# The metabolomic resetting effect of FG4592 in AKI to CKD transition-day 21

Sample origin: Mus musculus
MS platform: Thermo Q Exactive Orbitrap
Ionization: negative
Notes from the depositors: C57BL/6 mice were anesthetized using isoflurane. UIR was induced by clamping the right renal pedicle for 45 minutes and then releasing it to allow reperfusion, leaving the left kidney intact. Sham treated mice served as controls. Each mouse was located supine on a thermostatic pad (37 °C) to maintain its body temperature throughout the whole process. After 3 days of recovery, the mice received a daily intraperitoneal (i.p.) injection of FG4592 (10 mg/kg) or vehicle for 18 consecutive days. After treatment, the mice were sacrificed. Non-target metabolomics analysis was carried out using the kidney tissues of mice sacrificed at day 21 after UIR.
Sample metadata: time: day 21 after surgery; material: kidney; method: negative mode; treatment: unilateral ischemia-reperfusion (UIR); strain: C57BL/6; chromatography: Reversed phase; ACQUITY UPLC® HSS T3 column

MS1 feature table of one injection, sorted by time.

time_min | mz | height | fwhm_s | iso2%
8.04 | 289.166 | 2.5e4 | 7 | -
8.04 | 141.066 | 2.5e4 | 6 | -
8.04 | 232.865 | 2.5e4 | 4 | -
8.05 | 134.046 | 4.7e5 | 9 | -
8.06 | 273.171 | 3.6e4 | 9 | -
8.06 | 412.140 | 2.7e4 | 2 | -
8.06 | 175.050 | 2.5e4 | 8 | -
8.07 | 311.020 | 2.6e4 | 4 | -
8.07 | 283.084 | 2.6e4 | 7 | -
8.08 | 116.070 | 4.8e5 | 3 | -
8.09 | 227.038 | 3.1e4 | 4 | -
8.09 | 263.060 | 2.5e4 | 8 | -
8.10 | 304.123 | 2.0e5 | 7 | -
8.10 | 557.331 | 4.0e4 | 3 | -
8.10 | 252.034 | 3.4e4 | 3 | -
8.11 | 213.015 | 4.0e4 | 5 | -
8.12 | 266.140 | 2.4e4 | 4 | -
8.13 | 270.036 | 1.1e5 | 6 | -
8.13 | 268.084 | 3.4e4 | 3 | -
8.14 | 134.046 | 4.8e5 | 7 | -
8.15 | 137.023 | 2.8e5 | 10 | -
8.15 | 224.048 | 8.4e4 | 5 | -
8.15 | 226.045 | 2.7e4 | 6 | -
8.16 | 198.113 | 6.0e5 | 8 | -
8.16 | 268.039 | 3.2e5 | 6 | -
8.16 | 506.244 | 1.3e5 | 5 | -
8.17 | 116.070 | 5.0e5 | 6 | -
8.18 | 361.151 | 2.6e4 | 6 | -
8.19 | 151.025 | 3.1e5 | 57 | -
8.20 | 144.065 | 2.1e5 | 148 | -
8.20 | 166.032 | 3.6e4 | 6 | -
8.20 | 245.139 | 3.3e4 | 22 | -
8.20 | 286.167 | 2.4e4 | 4 | -
8.22 | 313.931 | 3.8e4 | 61 | -
8.23 | 201.113 | 8.9e4 | 10 | -
8.23 | 229.017 | 8.6e4 | 4 | -
8.23 | 295.076 | 4.6e4 | 3 | -
8.23 | 96.959 | 2.5e4 | 14 | -
8.24 | 313.120 | 2.9e5 | 7 | -
8.24 | 200.129 | 2.9e4 | 5 | -
8.25 | 135.970 | 1.9e5 | 13 | -
8.25 | 134.046 | 4.6e5 | 4 | -
8.25 | 281.061 | 5.6e4 | 7 | -
8.25 | 273.884 | 4.3e4 | 80 | -
8.26 | 87.007 | 4.2e5 | 128 | -
8.27 | 117.018 | 2.5e5 | 3 | -
8.27 | 284.079 | 2.3e5 | 3 | -
8.29 | 514.325 | 1.6e5 | 3 | -
8.29 | 487.307 | 7.7e4 | 3 | 37
8.29 | 218.045 | 2.9e4 | 4 | -
8.30 | 134.046 | 4.6e5 | 5 | -
8.30 | 219.123 | 2.5e4 | 8 | -
8.30 | 168.029 | 2.4e4 | 17 | -
8.31 | 117.018 | 2.6e5 | 12 | -
8.31 | 281.140 | 3.0e4 | 10 | -
8.31 | 161.913 | 2.4e4 | 39 | -
8.33 | 293.064 | 5.9e4 | 4 | -
8.33 | 169.086 | 4.5e4 | 7 | -
8.34 | 149.999 | 2.6e4 | 6 | -
8.34 | 113.988 | 2.5e4 | 34 | -
8.36 | 131.034 | 2.6e5 | 150 | -
8.36 | 242.052 | 2.5e4 | 80 | -
8.37 | 130.050 | 2.3e5 | 192 | -
8.37 | 235.953 | 9.3e4 | 77 | -
8.37 | 152.045 | 2.5e4 | 18 | -
8.37 | 146.081 | 2.5e4 | 12 | -
8.38 | 118.050 | 2.1e5 | 10 | -
8.38 | 229.053 | 6.5e4 | 4 | -
8.38 | 515.087 | 4.1e4 | 4 | -
8.39 | 247.155 | 1.0e5 | 8 | -
8.40 | 134.046 | 4.7e5 | 8 | -
8.40 | 203.016 | 2.5e4 | 4 | -
8.40 | 223.097 | 2.5e4 | 6 | -
8.41 | 302.198 | 6.3e4 | 9 | -
8.41 | 150.041 | 2.6e4 | 8 | -
8.42 | 263.129 | 1.3e5 | 5 | -
8.42 | 198.113 | 3.6e4 | 7 | -
8.42 | 271.228 | 2.8e4 | 47 | -
8.43 | 259.028 | 6.0e4 | 4 | -
8.43 | 150.000 | 2.4e4 | 6 | -
8.44 | 151.025 | 2.9e5 | 27 | -
8.44 | 320.151 | 1.0e5 | 4 | -
8.44 | 135.970 | 2.3e5 | 14 | -
8.44 | 309.055 | 3.0e4 | 6 | -
8.44 | 257.176 | 2.9e4 | 14 | -
8.44 | 161.081 | 2.5e4 | 27 | -
8.45 | 268.084 | 9.2e4 | 3 | -
8.45 | 273.171 | 8.5e4 | 8 | -
8.47 | 152.045 | 2.7e4 | 3 | -
8.48 | 393.066 | 5.3e4 | 4 | -
8.50 | 336.149 | 3.5e4 | 4 | -
8.51 | 134.046 | 4.7e5 | 2 | -
8.51 | 172.039 | 3.8e4 | 11 | -
8.51 | 190.050 | 2.9e4 | 12 | -
8.52 | 150.041 | 2.3e4 | 5 | -
8.53 | 116.070 | 5.4e5 | 21 | -
8.53 | 265.029 | 5.9e4 | 4 | -
8.53 | 303.145 | 3.0e4 | 4 | -
8.53 | 253.050 | 2.8e4 | 3 | -
8.53 | 178.025 | 2.4e4 | 19 | -
